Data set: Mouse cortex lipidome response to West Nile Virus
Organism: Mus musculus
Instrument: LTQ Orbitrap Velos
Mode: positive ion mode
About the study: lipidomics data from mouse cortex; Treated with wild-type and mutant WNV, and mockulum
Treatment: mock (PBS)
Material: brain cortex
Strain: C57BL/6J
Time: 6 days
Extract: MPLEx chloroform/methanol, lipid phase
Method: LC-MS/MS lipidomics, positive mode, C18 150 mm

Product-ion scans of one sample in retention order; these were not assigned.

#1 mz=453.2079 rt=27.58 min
mz,intensity
172.152,83
266.329,127
278.303,97
301.200,80
312.277,100
325.367,268
407.379,280
408.151,999
411.170,82
435.313,323

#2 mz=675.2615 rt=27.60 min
mz,intensity
353.244,17
367.407,18
407.059,999
408.043,89
459.304,15
565.299,17
589.655,15
604.513,18
656.569,16
657.551,44

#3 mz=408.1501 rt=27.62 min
mz,intensity
191.158,113
278.253,390
283.295,133
310.257,113
312.339,443
342.320,370
373.428,161
374.206,539
389.422,999
390.394,589

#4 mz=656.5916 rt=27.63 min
mz,intensity
128.953,33
133.085,38
227.199,177
331.091,36
332.094,45
388.159,28
543.155,89
544.156,333
599.218,222
600.219,999

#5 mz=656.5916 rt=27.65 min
mz,intensity
331.122,19
387.890,26
390.218,19
543.235,48
544.225,85
599.371,217
600.201,999
601.270,125
638.088,36
639.103,40

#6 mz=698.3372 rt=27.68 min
mz,intensity
120.965,42
135.080,31
191.143,248
329.096,74
385.161,30
541.155,405
577.517,58
578.521,61
597.219,999
653.281,709

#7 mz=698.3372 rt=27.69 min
mz,intensity
437.376,58
452.138,90
508.271,153
527.386,89
577.594,75
599.546,999
600.588,293
642.384,283
653.336,721
680.550,113

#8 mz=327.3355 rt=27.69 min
mz,intensity
98.983,597
154.887,447
198.223,521
201.044,479
285.185,548
311.295,999

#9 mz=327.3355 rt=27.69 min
mz,intensity
137.146,59
173.188,29
227.038,38
250.943,327
266.978,48
281.334,131
291.171,32
309.377,103
311.303,999
312.044,35

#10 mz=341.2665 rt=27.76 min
mz,intensity
109.090,235
117.034,987
229.221,999
267.252,683
285.332,605
299.166,281
309.335,441
313.265,208
323.154,985
325.033,181

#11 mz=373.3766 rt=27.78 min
mz,intensity
171.049,165
187.078,999
207.111,301
227.137,808
287.996,176
313.190,205
315.255,530
346.917,211
355.280,606
357.254,466

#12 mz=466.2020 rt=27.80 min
mz,intensity
95.086,53
128.953,121
139.111,58
153.974,47
185.117,66
202.143,84
294.314,999
312.326,472
392.291,149
448.317,177

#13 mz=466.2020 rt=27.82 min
mz,intensity
294.230,42
312.304,325
323.314,37
366.278,36
402.344,40
421.426,223
428.981,36
433.447,44
448.262,999
449.056,103

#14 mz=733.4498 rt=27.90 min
mz,intensity
183.972,226
184.841,144
435.451,155
621.256,154
648.323,210
670.444,215
688.623,183
689.269,176
715.390,772
716.390,999

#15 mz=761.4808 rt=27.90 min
mz,intensity
135.080,104
149.095,47
151.075,328
163.148,30
165.090,26
184.073,327
185.076,45
191.142,999
207.137,294
452.217,33

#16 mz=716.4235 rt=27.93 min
mz,intensity
151.070,44
191.074,84
207.049,608
285.183,50
410.127,999
508.240,60
510.392,39
548.128,563
604.246,222
660.262,438

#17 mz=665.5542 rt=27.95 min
mz,intensity
139.111,44
151.112,35
161.132,47
179.142,79
196.169,74
241.195,40
259.205,123
276.231,107
277.215,458
294.242,999

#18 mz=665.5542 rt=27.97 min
mz,intensity
187.113,57
409.306,82
511.410,116
553.222,77
555.337,53
609.438,999
638.328,59
647.396,112
648.721,70
656.536,123

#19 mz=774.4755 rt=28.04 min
mz,intensity
600.638,81
651.631,109
674.602,199
676.529,276
711.814,80
712.469,83
714.424,79
731.458,230
756.609,999
757.629,86

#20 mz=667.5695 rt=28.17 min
mz,intensity
279.191,147
383.279,135
442.426,118
465.087,135
570.489,274
581.892,104
607.490,147
611.433,999
612.384,182
649.567,245

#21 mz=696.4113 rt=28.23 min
mz,intensity
482.375,29
555.325,83
573.566,32
598.751,36
611.239,58
640.332,69
651.338,999
666.002,40
678.338,104
679.362,30

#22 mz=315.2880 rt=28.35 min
mz,intensity
187.123,183
231.101,155
241.172,292
255.184,123
269.273,342
270.100,101
273.230,130
277.041,92
297.179,999
298.073,152

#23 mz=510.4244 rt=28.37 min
mz,intensity
338.277,325
369.409,269
420.284,188
438.397,397
447.204,381
449.375,275
452.301,194
465.393,999
492.409,841
493.349,593

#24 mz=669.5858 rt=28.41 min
mz,intensity
274.175,43
340.237,54
377.140,59
571.666,117
582.044,57
584.456,61
611.538,71
613.461,180
651.644,117
669.592,999

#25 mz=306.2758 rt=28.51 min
mz,intensity
89.059,161
176.082,126
220.162,176
243.263,154
250.295,103
260.316,148
261.173,186
269.230,213
288.272,999
289.124,314

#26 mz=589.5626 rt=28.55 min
mz,intensity
292.250,22
306.217,999
310.179,11
501.220,11
504.415,22
515.364,11
553.515,31
571.435,115
572.451,57

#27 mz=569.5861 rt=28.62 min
mz,intensity
117.036,43
131.165,41
153.021,41
284.294,377
285.297,999
286.301,424
332.884,52
334.268,40
410.749,40
546.367,39

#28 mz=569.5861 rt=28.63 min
mz,intensity
284.270,535
285.246,999
286.258,533

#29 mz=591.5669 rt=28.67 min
mz,intensity
294.207,73
308.262,71
422.427,47
465.452,124
555.420,58
556.621,110
572.655,47
573.526,999
574.487,488
591.559,495

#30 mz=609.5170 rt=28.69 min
mz,intensity
326.091,309
410.235,258
463.365,346
464.337,301
550.237,287
550.923,224
563.185,347
583.766,249
589.638,290
591.657,999

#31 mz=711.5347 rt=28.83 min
mz,intensity
428.407,151
557.506,93
570.594,128
608.578,93
613.630,191
626.227,131
653.521,127
667.775,103
693.546,742
694.417,999

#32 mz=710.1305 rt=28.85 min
mz,intensity
426.227,442
600.636,243
611.607,486
625.017,238
639.049,263
650.854,326
651.507,530
666.579,342
691.527,603
692.628,999

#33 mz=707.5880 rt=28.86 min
mz,intensity
184.027,253
489.520,244
565.584,145
619.921,222
633.463,154
647.249,242
649.682,186
651.536,202
663.397,154
689.505,999

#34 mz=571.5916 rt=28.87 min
mz,intensity
128.953,143
286.305,50
307.238,48
374.198,358
401.270,999
406.381,51
428.207,88
536.442,54
553.463,48
554.453,121

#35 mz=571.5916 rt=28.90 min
mz,intensity
341.404,180
347.188,190
361.260,363
391.295,172
401.462,171
469.273,228
486.736,333
509.409,184
553.510,459
554.477,999

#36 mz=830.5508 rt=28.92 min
mz,intensity
183.971,145
362.242,38
496.332,59
592.208,26
634.534,25
650.476,32
743.482,23
771.425,27
794.551,72
812.575,999

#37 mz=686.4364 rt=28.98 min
mz,intensity
278.321,313
403.279,870
417.262,256
497.399,351
545.547,834
623.589,999
626.586,685
628.530,350
630.200,233
668.237,622

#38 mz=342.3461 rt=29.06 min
mz,intensity
90.007,373
95.085,999
109.101,784
110.104,435
123.117,476
206.767,378
297.829,470
325.983,877
340.219,515
342.350,606

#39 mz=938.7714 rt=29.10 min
mz,intensity
679.709,477
739.724,283
851.556,999
853.594,716
854.696,542
878.625,302
880.579,386
894.553,251
920.596,673
921.637,332

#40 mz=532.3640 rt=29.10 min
mz,intensity
128.953,37
191.142,67
213.124,111
319.106,45
369.333,41
375.170,999
431.233,505
471.279,34
487.296,125
489.293,301

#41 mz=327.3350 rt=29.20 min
mz,intensity
98.984,999
101.989,50
111.117,60
153.070,65
164.919,143
169.011,54
174.992,273
213.791,56
215.069,84
233.035,105

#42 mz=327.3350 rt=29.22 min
mz,intensity
175.010,67
217.197,38
235.299,33
250.905,999
253.209,38
255.136,35
281.213,153
285.160,61
309.197,311
310.239,67

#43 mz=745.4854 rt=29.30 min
mz,intensity
191.042,501
410.107,204
532.199,320
554.371,193
555.243,777
588.328,283
644.402,999
700.380,954
726.790,88
745.482,473

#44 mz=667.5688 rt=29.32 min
mz,intensity
188.139,312
320.354,331
465.316,340
522.683,595
545.443,214
569.701,229
582.416,209
611.568,219
649.893,999
650.536,194

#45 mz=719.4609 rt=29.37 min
mz,intensity
135.080,130
136.083,54
149.095,58
150.099,26
163.148,36
164.150,25
191.142,999
192.146,712
193.148,153
719.458,136

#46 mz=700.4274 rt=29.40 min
mz,intensity
191.152,393
264.039,37
410.106,200
482.320,228
532.135,173
558.623,40
586.499,39
588.206,284
601.603,58
644.299,999

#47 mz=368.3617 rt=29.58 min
mz,intensity
187.061,110
307.382,112
308.292,165
309.237,102
310.240,159
323.195,133
333.324,230
336.216,999
350.311,955
351.211,410

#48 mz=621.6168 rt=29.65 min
mz,intensity
294.339,79
310.329,518
311.341,999
312.271,486
488.277,87
536.189,105
565.389,136
578.274,100
603.444,109
604.396,90

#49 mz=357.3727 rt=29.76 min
mz,intensity
106.879,74
109.123,64
115.039,999
128.953,187
195.885,61
268.990,68
285.006,124
286.009,119
287.005,524
352.132,71

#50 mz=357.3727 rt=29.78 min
mz,intensity
115.041,327
213.226,141
227.181,223
245.174,999
269.023,444
274.925,129
283.260,148
301.282,133
339.352,425
340.152,135

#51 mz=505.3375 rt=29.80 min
mz,intensity
307.713,148
420.309,127
442.010,110
445.296,181
459.369,166
460.361,195
487.383,743
488.302,999
489.196,160
496.437,97

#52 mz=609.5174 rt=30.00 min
mz,intensity
149.044,127
221.084,232
266.988,161
281.051,114
285.011,147
296.260,127
299.059,187
355.069,999
415.034,128
609.519,894

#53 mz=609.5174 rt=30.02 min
mz,intensity
261.132,74
310.338,72
466.324,108
524.271,96
552.694,79
553.371,232
565.451,88
577.586,81
591.439,348
609.518,999

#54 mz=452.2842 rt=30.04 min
mz,intensity
138.041,110
169.098,91
292.103,92
324.196,120
352.393,89
392.357,144
407.209,999
433.402,289
434.274,811
435.302,641

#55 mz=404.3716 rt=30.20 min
mz,intensity
128.953,36
137.018,263
138.021,58
140.106,33
329.241,151
330.245,999
369.313,45
387.267,47
387.325,44
404.374,282

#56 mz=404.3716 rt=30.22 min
mz,intensity
136.988,121
292.165,34
313.280,31
321.195,78
329.206,185
330.217,999
348.260,28
359.203,37
386.308,147
387.292,207

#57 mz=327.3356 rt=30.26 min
mz,intensity
132.976,78
186.140,56
239.233,87
251.017,999
267.305,114
271.149,47
281.258,143
299.174,55
309.227,181
310.291,51

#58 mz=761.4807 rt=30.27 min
mz,intensity
125.000,46
179.106,33
184.073,999
185.076,129
219.173,326
371.062,12
547.245,12
584.351,13
607.291,13
678.312,14

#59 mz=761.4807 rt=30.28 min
mz,intensity
183.984,83
203.036,48
219.107,999
520.065,37
576.207,69
632.226,100
687.533,84
688.439,139
743.693,69
744.440,201

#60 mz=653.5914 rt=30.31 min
mz,intensity
176.130,201
279.117,227
298.088,543
316.239,535
369.268,340
565.543,246
579.168,209
597.214,999
624.721,200
635.409,334

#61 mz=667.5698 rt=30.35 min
mz,intensity
296.175,113
354.352,118
397.973,101
399.188,114
573.324,82
582.073,127
609.543,270
623.174,100
649.445,98
667.567,999

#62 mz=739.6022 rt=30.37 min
mz,intensity
175.067,203
340.756,216
579.981,352
598.518,288
619.791,582
641.604,999
654.119,685
681.035,218
697.405,352
721.792,354

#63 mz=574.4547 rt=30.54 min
mz,intensity
294.182,472
295.317,166
353.277,214
404.329,172
489.230,374
511.384,370
529.383,556
555.890,472
556.538,999
557.551,756

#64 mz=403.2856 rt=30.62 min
mz,intensity
170.068,92
198.198,27
200.214,33
206.024,228
264.328,36
320.180,489
329.226,24
384.370,35
386.284,999
403.287,318

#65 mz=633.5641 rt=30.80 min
mz,intensity
278.278,229
280.244,149
293.262,73
320.218,78
336.226,101
557.601,392
559.987,64
575.541,307
615.302,69
633.560,999

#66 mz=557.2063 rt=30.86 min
mz,intensity
183.068,113
339.971,114
493.531,12
494.540,11
522.518,17
538.500,20
540.098,999

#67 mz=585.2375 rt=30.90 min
mz,intensity
325.265,79
500.054,83
521.592,999
522.478,780
539.548,495
540.442,238
566.653,85
567.458,326
568.443,217
576.638,593

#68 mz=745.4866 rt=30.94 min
mz,intensity
203.083,43
219.089,999
633.351,43
647.562,120
659.574,103
672.326,108
689.466,137
715.417,60
727.586,157
728.520,266

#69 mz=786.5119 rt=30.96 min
mz,intensity
184.073,407
194.115,190
207.998,37
210.108,37
236.125,999
317.231,53
332.254,271
334.237,46
457.372,57
473.371,198

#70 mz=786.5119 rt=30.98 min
mz,intensity
236.141,259
332.354,203
334.235,249
457.410,217
473.440,999
477.429,298
645.506,246
730.505,192
743.320,318
768.476,390

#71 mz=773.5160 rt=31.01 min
mz,intensity
225.172,115
545.540,92
548.396,78
549.326,120
632.547,138
675.600,319
729.421,126
730.593,786
755.902,111
756.584,999

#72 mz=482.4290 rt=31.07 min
mz,intensity
212.232,153
341.328,262
396.951,429
424.301,158
426.511,197
437.477,409
446.369,315
450.401,178
464.337,999
465.237,984

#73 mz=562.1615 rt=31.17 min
mz,intensity
128.952,68
194.114,702
208.177,52
296.276,85
316.221,122
334.234,999
361.284,321
505.221,95
510.413,58
562.161,408

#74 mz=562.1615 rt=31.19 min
mz,intensity
194.079,201
334.111,553
361.263,464
362.191,147
499.390,188
504.258,163
505.314,166
543.459,383
544.581,999
545.643,232

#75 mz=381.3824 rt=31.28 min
mz,intensity
95.076,61
193.059,63
253.312,93
269.186,83
309.243,728
321.171,60
325.208,235
337.296,222
353.251,499
363.289,999

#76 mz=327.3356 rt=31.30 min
mz,intensity
98.984,999
153.070,98
164.920,116
171.081,76
174.992,211
215.068,75
229.101,100
233.035,190
251.047,120
271.132,71

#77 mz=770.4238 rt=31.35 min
mz,intensity
205.963,52
223.106,107
341.265,25
548.401,199
627.619,19
629.427,155
647.487,55
727.404,999
752.599,19
753.462,39

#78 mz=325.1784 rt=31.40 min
mz,intensity
226.269,28
240.200,36
254.293,46
268.257,28
269.294,35
289.214,233
290.275,126
307.257,438
308.292,263
325.174,999

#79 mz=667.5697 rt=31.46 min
mz,intensity
188.123,156
258.190,182
280.189,391
296.276,567
370.204,183
383.415,178
607.668,193
609.625,999
622.547,283
649.589,184

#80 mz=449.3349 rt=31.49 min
mz,intensity
168.173,80
183.107,48
281.238,43
389.458,53
404.312,122
414.376,45
431.310,999
432.469,451
433.328,83
440.350,43

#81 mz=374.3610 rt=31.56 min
mz,intensity
95.085,180
118.041,999
239.969,145
260.295,185
263.045,493
276.806,176
319.111,326
355.966,160
357.205,145
357.944,168

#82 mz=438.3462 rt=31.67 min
mz,intensity
259.218,19
280.293,31
284.309,16
324.895,20
391.419,24
392.327,192
393.263,999
403.402,18
420.314,170
421.277,66

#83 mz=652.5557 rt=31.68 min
mz,intensity
277.073,419
342.349,548
368.109,999
369.194,528
384.312,510
399.340,392
532.640,415
592.487,722
626.735,471
634.482,728

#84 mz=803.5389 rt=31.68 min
mz,intensity
184.073,999
185.077,158
211.801,64
293.901,59
436.270,75
547.135,80
654.237,69
662.485,215
679.490,115
739.825,65

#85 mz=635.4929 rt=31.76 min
mz,intensity
329.176,999
330.218,14
351.210,46
617.659,23
618.403,42
626.975,10

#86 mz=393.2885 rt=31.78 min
mz,intensity
130.079,526
150.046,636
151.040,561
154.866,550
280.170,427
337.004,999
347.239,884
351.353,576
375.400,827
376.379,450

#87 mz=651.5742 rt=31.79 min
mz,intensity
159.112,135
166.023,135
169.076,272
173.067,268
181.125,137
185.102,177
341.351,999
367.199,276
591.527,287
595.403,145

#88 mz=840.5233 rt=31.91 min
mz,intensity
655.664,151
681.649,102
699.500,319
717.639,108
740.629,172
781.616,232
797.553,197
804.516,292
822.542,999
823.275,127

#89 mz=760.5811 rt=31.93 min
mz,intensity
184.012,999
503.043,25
504.178,24
505.071,29
575.512,102
606.568,54
619.569,138
742.495,257
743.536,43
748.705,40

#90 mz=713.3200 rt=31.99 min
mz,intensity
292.957,407
329.722,447
349.329,416
496.466,412
614.594,999
615.513,689
654.425,838
657.389,772
695.472,673
697.386,795

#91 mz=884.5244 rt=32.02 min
mz,intensity
184.073,999
185.077,74
341.303,267
421.195,65
465.234,63
513.234,75
535.202,36
600.229,74
797.503,693
866.478,41

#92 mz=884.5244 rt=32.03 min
mz,intensity
509.285,80
600.217,129
685.636,62
699.589,213
786.640,61
797.504,999
825.520,218
848.466,136
852.447,69
866.509,718

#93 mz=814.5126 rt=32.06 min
mz,intensity
465.360,147
629.478,143
655.562,169
673.601,935
674.571,129
716.781,159
727.467,999
755.503,423
771.489,433
796.669,945

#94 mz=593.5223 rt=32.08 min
mz,intensity
155.049,22
172.015,115
276.227,21
277.220,35
294.196,151
308.231,50
309.188,62
574.517,29
575.562,999
576.426,58

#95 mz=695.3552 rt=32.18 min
mz,intensity
329.170,999
330.340,402
388.366,191
389.209,222
506.571,246
597.513,223
635.530,548
636.592,759
637.573,400
676.513,166

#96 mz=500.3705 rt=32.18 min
mz,intensity
107.966,78
289.134,819
290.137,999
325.179,425
328.322,108
330.245,181
339.209,63
415.776,56
429.277,230
431.716,58

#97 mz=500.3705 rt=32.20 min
mz,intensity
289.124,973
290.149,944
398.755,236
415.262,999
429.339,403
441.330,234
454.557,303
455.316,458
482.563,768
483.399,815

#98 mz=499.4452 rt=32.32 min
mz,intensity
253.965,999
289.169,684
296.273,96
414.204,199
425.191,105
441.312,69
443.420,91
454.366,225
481.424,485
482.531,249

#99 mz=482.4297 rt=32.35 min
mz,intensity
280.274,135
310.032,56
312.047,68
396.999,83
424.407,96
437.292,200
439.060,47
464.328,999
465.388,403
473.939,74

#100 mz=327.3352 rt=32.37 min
mz,intensity
98.984,999
153.069,148
164.920,211
174.991,171
215.070,70
229.100,85
233.036,160
251.044,67
256.262,142
257.265,217
